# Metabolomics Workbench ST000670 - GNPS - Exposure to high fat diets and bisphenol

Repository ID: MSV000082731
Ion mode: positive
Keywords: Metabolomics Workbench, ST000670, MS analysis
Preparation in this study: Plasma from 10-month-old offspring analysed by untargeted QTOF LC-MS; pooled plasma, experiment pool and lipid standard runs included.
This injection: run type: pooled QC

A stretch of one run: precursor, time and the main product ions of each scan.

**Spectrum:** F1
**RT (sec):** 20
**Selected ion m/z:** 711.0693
m/z,intensity
177.0320,122
179.0289,82
283.0321,117
285.0293,169
287.0254,43
336.0326,515
338.0298,999
340.0262,360
389.0322,60
391.0289,171
393.0259,83
442.0313,114
444.0293,435
446.0261,298
497.0294,229
499.0259,236
605.0252,40
658.0245,59

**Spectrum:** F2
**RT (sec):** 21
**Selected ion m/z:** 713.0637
m/z,intensity
177.0426,114
179.0398,125
283.0486,96
285.0463,215
287.0431,125
336.0528,285
338.0502,999
340.0471,826
342.0437,162
391.0525,178
393.0499,211
444.0559,347
446.0531,589
448.0496,256
497.0585,160
499.0558,400
501.0522,251
713.0655,215

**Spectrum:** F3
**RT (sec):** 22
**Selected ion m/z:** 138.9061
m/z,intensity
80.9486,999
138.9085,230

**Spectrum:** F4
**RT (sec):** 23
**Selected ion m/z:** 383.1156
m/z,intensity
120.9656,92
136.9399,999
202.9688,330
218.9429,618
284.9721,478
300.9462,828

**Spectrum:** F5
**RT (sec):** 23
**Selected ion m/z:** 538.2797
m/z,intensity
112.8948,428
136.9397,792
193.9951,225
202.9682,341
218.9427,753
234.9169,142
276.9005,774
284.9711,505
292.8744,825
300.9448,999
316.9160,184
358.0015,119
374.8744,161
382.9479,335
440.9040,322
456.8825,421
520.2628,198
538.2745,510

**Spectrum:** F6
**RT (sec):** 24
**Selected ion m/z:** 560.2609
m/z,intensity
136.9400,411
218.9424,259
234.9180,125
276.8999,325
284.9715,160
292.8752,424
294.8716,269
300.9461,312
316.9195,295
382.9496,155
440.9091,244
456.8787,236
520.2668,145
538.1627,167
538.2401,178
538.2789,215
538.8822,483
560.2600,999

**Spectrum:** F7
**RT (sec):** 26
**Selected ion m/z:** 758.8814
m/z,intensity
136.9396,164
218.9422,446
234.9153,149
300.9453,535
316.9188,572
382.9501,132
398.9218,307
414.8988,127
464.9533,233
480.9264,643
496.8998,326
562.9258,412
564.9278,207
578.9010,886
594.8726,259
660.9056,563
662.9111,228
758.8842,999

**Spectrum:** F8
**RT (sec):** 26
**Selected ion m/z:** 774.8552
m/z,intensity
136.9405,196
218.9407,329
234.9161,172
300.9455,474
316.9206,999
332.8960,114
398.9205,315
414.9000,161
480.9262,548
496.8975,674
562.9304,344
578.9023,898
594.8760,623
660.9081,270
662.9029,142
676.8762,279
758.8831,490
774.8549,460

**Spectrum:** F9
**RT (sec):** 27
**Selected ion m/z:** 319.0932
m/z,intensity
94.9304,14
136.9392,156
138.9379,144
160.9010,11
176.8747,11
218.9425,112
220.9411,56
234.9156,35
236.9143,19
237.0968,8
256.9890,9
259.0687,8
295.0132,22
316.9174,41
317.0524,25
317.0979,13
317.1373,43
319.0928,999

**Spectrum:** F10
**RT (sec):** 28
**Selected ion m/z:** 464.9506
m/z,intensity
136.9400,232
155.0701,129
173.0824,48
202.9713,42
217.1056,80
218.9422,105
284.9699,74
300.9483,180
425.1333,276
428.9332,43
433.2064,999
447.1933,53
447.2502,389
447.3126,41
450.1342,171
450.2310,361
450.2542,119
464.9535,111

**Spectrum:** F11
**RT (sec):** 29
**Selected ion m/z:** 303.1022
m/z,intensity
94.9298,70
136.9360,154
138.9387,856
160.9034,53
220.9383,268
220.9491,36
221.0396,53
227.1295,36
258.9463,217
303.0987,999

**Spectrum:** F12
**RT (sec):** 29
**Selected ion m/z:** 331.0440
m/z,intensity
56.9661,62
166.9490,100
182.0319,69
199.0770,72
220.9438,91
225.0576,136
243.0648,371
261.0758,154
269.0450,121
278.2179,135
287.0557,391
296.2344,145
303.0994,261
303.1178,579
303.1444,59
303.1874,65
305.0659,389
331.0422,999
